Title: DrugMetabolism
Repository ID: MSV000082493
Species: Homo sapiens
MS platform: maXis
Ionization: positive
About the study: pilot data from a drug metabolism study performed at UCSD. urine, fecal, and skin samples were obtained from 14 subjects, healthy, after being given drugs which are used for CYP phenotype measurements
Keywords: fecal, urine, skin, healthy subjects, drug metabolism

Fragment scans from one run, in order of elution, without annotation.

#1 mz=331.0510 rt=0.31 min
<peaks>
[124.005]=33
[166.962]=41
[173.020]=28
[183.045]=57
[193.063]=32
[195.040]=34
[203.056]=44
[211.067]=52
[211.106]=63
[219.062]=37
[225.055]=62
[241.052]=27
[243.065]=83
[244.065]=42
[251.032]=52
[261.076]=34
[269.048]=100
[287.051]=133
[287.113]=45
[288.060]=60
[305.061]=161
[331.053]=999
</peaks>

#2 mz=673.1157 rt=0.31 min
<peaks>
[204.021]=57
[206.784]=21
[255.031]=28
[260.035]=21
[315.080]=597
[316.080]=119
[323.019]=24
[331.044]=27
[337.061]=565
[338.061]=79
[359.042]=49
[360.032]=21
[379.006]=26
[381.028]=336
[382.029]=45
[403.006]=23
[418.980]=26
[454.952]=38
[492.094]=30
[507.149]=22
[653.114]=37
[673.117]=999
</peaks>

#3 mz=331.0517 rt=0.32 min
<peaks>
[76.876]=23
[123.093]=20
[126.968]=22
[144.033]=26
[152.039]=30
[153.029]=20
[156.037]=22
[169.038]=20
[183.042]=20
[193.033]=25
[199.078]=20
[203.052]=28
[211.067]=20
[225.054]=119
[243.059]=55
[251.032]=39
[261.073]=49
[269.046]=68
[287.056]=202
[288.063]=42
[305.066]=199
[331.053]=999
</peaks>

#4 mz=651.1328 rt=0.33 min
<peaks>
[315.079]=999
[316.080]=191
[317.085]=42
[337.058]=34
[359.041]=582
[360.045]=57
[651.137]=274
</peaks>

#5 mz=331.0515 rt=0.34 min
<peaks>
[104.051]=37
[150.060]=112
[169.035]=71
[176.025]=32
[181.065]=96
[190.004]=45
[194.025]=54
[201.054]=37
[203.051]=76
[213.052]=47
[225.048]=98
[241.967]=45
[243.067]=130
[245.036]=43
[252.989]=52
[261.081]=41
[269.048]=177
[287.052]=57
[288.003]=42
[305.066]=93
[315.030]=34
[331.050]=999
</peaks>

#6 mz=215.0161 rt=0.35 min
<peaks>
[84.958]=49
[86.098]=63
[102.053]=61
[128.983]=61
[132.097]=97
[170.049]=61
[174.994]=34
[193.001]=170
[198.109]=93
[215.015]=999
</peaks>

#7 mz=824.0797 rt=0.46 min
<peaks>
[203.050]=229
[296.936]=130
[315.084]=235
[375.008]=102
[466.672]=99
[474.981]=111
[544.947]=84
[604.979]=90
[623.017]=102
[639.845]=105
[644.010]=999
[645.011]=142
[646.160]=93
[647.086]=114
[647.967]=133
[693.954]=90
[695.109]=80
[697.560]=124
[705.895]=84
[727.076]=80
[783.926]=84
[792.994]=84
</peaks>

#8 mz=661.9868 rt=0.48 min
<peaks>
[140.900]=115
[203.054]=135
[223.039]=157
[270.939]=99
[303.930]=125
[315.078]=560
[316.092]=157
[316.135]=183
[369.001]=183
[369.065]=109
[375.010]=234
[413.977]=109
[434.982]=128
[483.945]=112
[488.932]=115
[518.942]=112
[562.071]=112
[576.883]=99
[592.915]=102
[622.035]=211
[653.841]=102
[659.983]=999
</peaks>

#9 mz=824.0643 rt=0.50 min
<peaks>
[192.071]=55
[203.053]=158
[219.030]=89
[293.100]=53
[315.079]=51
[337.063]=75
[363.916]=82
[397.000]=69
[425.924]=64
[515.871]=58
[543.057]=55
[608.864]=67
[610.015]=60
[642.702]=60
[644.013]=999
[644.892]=49
[645.020]=224
[646.016]=131
[701.086]=95
[710.956]=53
[717.078]=62
[727.048]=53
</peaks>

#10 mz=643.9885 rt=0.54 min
<peaks>
[187.042]=157
[219.021]=267
[239.062]=267
[315.074]=180
[331.046]=209
[337.057]=209
[353.034]=999
[354.027]=169
[371.036]=157
[398.811]=122
[411.067]=122
[430.950]=145
[431.472]=221
[463.058]=145
[466.974]=198
[469.135]=134
[472.886]=128
[502.975]=122
[546.706]=169
[605.849]=122
[624.496]=238
[640.899]=180
</peaks>

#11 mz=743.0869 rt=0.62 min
<peaks>
[122.056]=123
[123.062]=140
[210.033]=103
[231.073]=110
[313.970]=67
[315.079]=103
[326.911]=70
[382.998]=73
[383.937]=103
[422.032]=103
[450.984]=93
[478.998]=90
[482.064]=107
[496.979]=90
[564.096]=117
[573.149]=70
[575.967]=80
[632.505]=93
[644.011]=999
[645.007]=266
[664.062]=110
[683.044]=73
</peaks>

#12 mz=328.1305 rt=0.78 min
<peaks>
[132.082]=200
[144.079]=64
[166.095]=94
[181.085]=75
[209.129]=99
[228.097]=78
[244.088]=64
[264.069]=78
[264.121]=139
[265.130]=139
[272.018]=94
[292.023]=54
[292.111]=231
[293.117]=141
[304.943]=68
[310.081]=80
[310.127]=999
[311.138]=66
</peaks>
